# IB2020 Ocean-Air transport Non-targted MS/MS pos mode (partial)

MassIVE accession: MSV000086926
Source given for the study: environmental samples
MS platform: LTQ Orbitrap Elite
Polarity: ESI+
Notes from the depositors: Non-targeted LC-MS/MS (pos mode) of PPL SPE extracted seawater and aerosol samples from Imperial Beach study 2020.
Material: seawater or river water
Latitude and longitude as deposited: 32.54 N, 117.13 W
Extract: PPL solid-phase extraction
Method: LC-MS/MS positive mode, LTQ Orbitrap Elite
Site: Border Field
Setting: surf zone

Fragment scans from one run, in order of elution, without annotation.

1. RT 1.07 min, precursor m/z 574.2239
175.087|4
210.075|7
221.092|5
222.075|62
224.091|100
238.106|30
242.101|7
333.128|59
415.133|8
428.143|6
460.171|12
474.146|6
506.174|11

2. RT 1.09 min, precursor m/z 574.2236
182.081|4
210.076|8
221.092|5
222.075|69
224.091|100
238.106|33
242.102|8
285.108|4
333.128|64
415.130|7
416.144|5
448.169|5
460.169|12
474.149|9
476.163|5
506.175|18

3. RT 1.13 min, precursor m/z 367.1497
130.065|5
144.080|15
156.079|9
184.076|4
188.070|18
202.085|16
205.096|8
228.067|5
229.097|30
230.080|71
247.107|38
254.080|8
258.111|14
271.108|4
276.122|11
277.118|5
284.090|8
293.114|4
294.133|6
296.090|6
303.096|6
305.111|4
307.094|5
313.118|4
314.101|10
321.108|15
321.144|3
323.122|4
331.091|6
331.129|11
332.111|28
349.103|29
349.140|19
350.086|5
350.124|19
367.151|100

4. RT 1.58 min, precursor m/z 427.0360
213.086|3
241.118|3
244.081|4
257.076|3
269.113|68
271.128|29
283.128|4
285.106|5
299.123|12
300.131|5
409.124|4
427.035|100

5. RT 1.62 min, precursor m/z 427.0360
241.118|3
244.081|4
253.118|3
269.113|74
271.128|27
285.108|5
299.123|11
300.131|5
427.035|100

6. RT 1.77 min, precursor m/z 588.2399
136.061|5
210.075|10
222.075|100
224.091|93
233.091|9
235.107|11
238.106|47
242.100|8
256.117|4
261.086|7
279.097|6
281.112|6
299.123|8
347.143|52
371.121|4
429.152|8
430.157|4
442.160|6
460.170|7
470.149|4
488.162|13
502.181|5
520.190|28
552.216|7
588.243|6

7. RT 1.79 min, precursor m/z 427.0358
241.117|3
244.081|4
269.112|69
270.116|3
271.128|26
285.107|5
299.123|11
300.130|6
427.034|100

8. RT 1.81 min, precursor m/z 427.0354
241.117|3
244.080|4
269.112|70
271.127|26
283.127|3
285.106|5
299.122|11
300.130|5
427.034|100

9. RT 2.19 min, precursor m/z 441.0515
226.070|3
258.096|5
271.092|4
283.128|77
284.132|6
285.144|34
297.144|3
299.123|6
313.139|13
314.146|5
441.050|100

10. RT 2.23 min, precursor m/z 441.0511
226.070|3
258.096|5
267.133|3
271.091|5
283.128|78
284.131|8
285.143|36
286.147|4
297.143|4
299.123|7
313.138|14
314.145|6
441.050|100

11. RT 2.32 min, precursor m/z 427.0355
213.086|3
241.117|3
244.081|4
257.076|4
269.112|71
271.128|28
283.128|3
285.107|6
299.122|12
300.130|6
427.034|100

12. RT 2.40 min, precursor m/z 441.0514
226.070|4
241.117|3
258.096|3
271.092|4
283.128|77
284.132|4
285.143|36
297.143|4
299.123|8
313.138|14
314.145|5
441.050|100

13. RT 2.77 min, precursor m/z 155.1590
91.054|17
92.060|26
121.098|72
155.158|100

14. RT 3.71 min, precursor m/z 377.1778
345.146|1
377.175|100

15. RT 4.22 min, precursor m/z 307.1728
185.136|100
186.139|8
307.172|74

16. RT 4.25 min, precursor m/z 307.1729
164.070|6
185.136|100
186.139|6
307.172|92

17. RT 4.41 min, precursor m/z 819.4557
819.452|100
819.583|3
819.644|4

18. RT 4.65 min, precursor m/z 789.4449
789.442|100
789.565|4
789.623|4

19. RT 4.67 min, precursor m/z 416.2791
138.127|5
177.151|4
190.158|16
274.216|41
380.257|12
398.267|100

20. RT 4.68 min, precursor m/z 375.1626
374.197|1
374.232|10
374.270|3
375.125|39
375.162|100
375.196|14
375.233|16

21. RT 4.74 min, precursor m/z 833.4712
833.467|100
833.664|3

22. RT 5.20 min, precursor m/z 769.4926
140.143|29
141.146|8
342.263|7
481.398|100
482.401|77
483.404|87

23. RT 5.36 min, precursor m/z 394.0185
181.041|82
182.049|8
194.049|51
195.056|4
206.050|8
227.046|16
234.080|58
244.225|10
248.096|51
249.103|100
250.112|15
264.091|18
266.106|17
281.093|13
320.149|7
333.141|8
334.165|6
361.130|9
361.212|4
362.121|9
362.158|10
362.194|4
375.139|8
376.007|48
376.136|5
376.173|9
376.209|8
376.247|7
383.998|6
394.017|78

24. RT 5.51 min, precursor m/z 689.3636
176.106|90
177.110|23
206.117|11
234.111|9
601.345|37
602.349|64
603.352|11
689.362|100

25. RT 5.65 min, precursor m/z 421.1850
151.075|4
173.096|3
177.091|3
189.091|3
241.120|5
245.117|4
255.101|5
269.117|4
273.112|4
283.133|4
287.128|4
293.259|4
297.111|4
301.107|4
301.144|4
311.126|5
315.123|3
315.159|6
325.143|6
329.139|6
339.159|3
343.118|5
343.154|8
347.153|4
357.170|6
361.129|7
361.163|6
371.149|7
375.182|5
377.156|8
385.165|4
389.118|7
389.169|8
403.129|7
403.176|11
421.189|100

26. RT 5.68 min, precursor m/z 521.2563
107.085|7
109.100|5
121.065|6
127.075|6
135.080|4
163.112|6
167.069|7
175.110|6
199.059|5
203.107|6
205.085|4
215.989|5
217.119|6
220.096|6
231.102|5
233.079|4
235.095|5
241.124|7
245.116|4
255.100|4
261.126|5
265.123|5
305.150|6
321.142|6
331.112|5
341.138|5
351.159|7
433.193|5
443.169|6
447.172|6
459.195|6
461.174|8
477.168|10
489.172|12
503.193|12
521.250|100

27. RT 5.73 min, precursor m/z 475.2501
119.886|1
475.248|100

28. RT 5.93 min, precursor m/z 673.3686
156.102|2
176.106|37
177.113|4
184.074|2
206.116|6
234.111|6
585.350|30
586.354|9
673.366|100

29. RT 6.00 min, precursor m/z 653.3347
89.059|63
95.940|50
135.080|100
145.062|52
161.095|58
184.072|67
189.091|64
190.002|56
230.240|59
257.113|59
288.315|54
363.102|55
426.697|63
431.696|53
434.144|56
516.722|60
635.134|72

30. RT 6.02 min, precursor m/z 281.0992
147.080|2
161.095|3
175.111|2
179.106|2
189.091|3
193.086|2
193.122|2
195.062|2
203.069|2
203.106|5
207.101|3
207.116|2
211.111|2
217.084|2
221.079|10
221.096|3
221.114|8
221.136|3
225.091|2
225.126|3
231.100|3
235.111|3
235.132|3
235.150|3
237.126|2
239.107|3
239.144|2
249.108|4
253.084|4
253.122|7
253.158|4
263.105|2
263.126|2
263.143|2
263.165|2
281.096|100

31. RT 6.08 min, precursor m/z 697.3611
50.992|4
51.077|4
65.068|4
98.023|4
135.080|7
169.111|4
171.117|4
172.219|4
184.072|13
193.086|4
358.894|5
360.661|5
407.710|5
623.530|5
633.215|5
697.361|100

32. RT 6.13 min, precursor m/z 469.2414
95.049|2
107.085|1
119.086|2
121.101|1
127.075|1
135.081|1
139.075|1
147.080|1
149.096|2
155.070|1
163.076|1
163.112|1
165.092|1
173.096|2
181.087|1
184.074|1
219.102|1
223.096|1
229.123|1
231.102|1
243.101|1
285.110|1
287.128|1
289.191|1
295.133|1
303.135|1
313.144|1
368.911|2
377.169|2
391.186|1
419.142|1
423.215|1
437.171|2
451.166|2
451.207|2
469.238|100

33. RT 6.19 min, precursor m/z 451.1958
119.085|3
135.080|4
139.075|3
147.080|3
156.102|4
177.091|3
180.102|2
189.091|2
217.122|2
227.107|2
233.116|2
243.137|4
245.116|4
271.131|3
285.113|2
293.095|3
299.128|3
327.158|2
331.117|3
331.154|2
341.138|4
345.133|2
359.148|4
373.165|3
375.140|3
377.162|3
389.191|4
390.143|3
391.144|5
401.167|3
407.160|6
418.181|3
419.120|6
419.173|5
433.187|7
451.202|100

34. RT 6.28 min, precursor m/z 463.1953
119.085|3
135.080|3
137.095|3
161.096|2
165.091|3
173.096|2
175.075|2
193.085|2
207.101|3
215.106|2
217.121|2
219.101|3
243.102|2
255.136|3
259.095|2
259.131|2
283.132|3
311.127|3
325.141|4
343.153|4
353.172|2
357.168|3
367.152|3
371.149|3
385.166|3
389.162|2
401.192|3
403.140|3
403.176|3
417.191|2
419.162|5
419.203|3
431.171|6
445.180|6
445.274|6
463.201|100

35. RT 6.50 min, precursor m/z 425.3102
393.148|100

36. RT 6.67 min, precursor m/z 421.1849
109.064|3
150.091|6
151.075|4
177.090|3
189.090|3
199.111|3
203.106|3
233.116|3
241.122|3
255.101|3
269.116|3
283.133|5
287.125|4
297.147|3
301.143|5
311.127|4
311.163|3
315.159|4
325.142|3
325.179|3
329.138|6
329.173|4
343.153|7
345.166|3
347.147|4
359.183|3
361.163|7
371.145|4
377.154|3
377.190|6
389.120|3
389.157|9
389.203|3
403.169|6
403.211|3
421.180|100

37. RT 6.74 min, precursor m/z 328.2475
85.028|4
95.085|5
98.096|4
99.043|6
104.070|14
123.080|9
140.106|25
141.090|25
158.117|100
165.090|4
176.127|41
211.096|10
297.184|11
310.152|5
310.239|5
311.221|13
328.249|86

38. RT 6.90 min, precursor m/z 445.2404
427.215|1
445.237|100

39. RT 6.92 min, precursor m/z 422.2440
354.241|5
390.218|100
422.244|20

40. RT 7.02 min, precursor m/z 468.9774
169.013|6
174.067|12
175.075|5
176.078|1
186.015|2
300.971|1
324.061|1
326.950|1
342.072|1
468.976|100
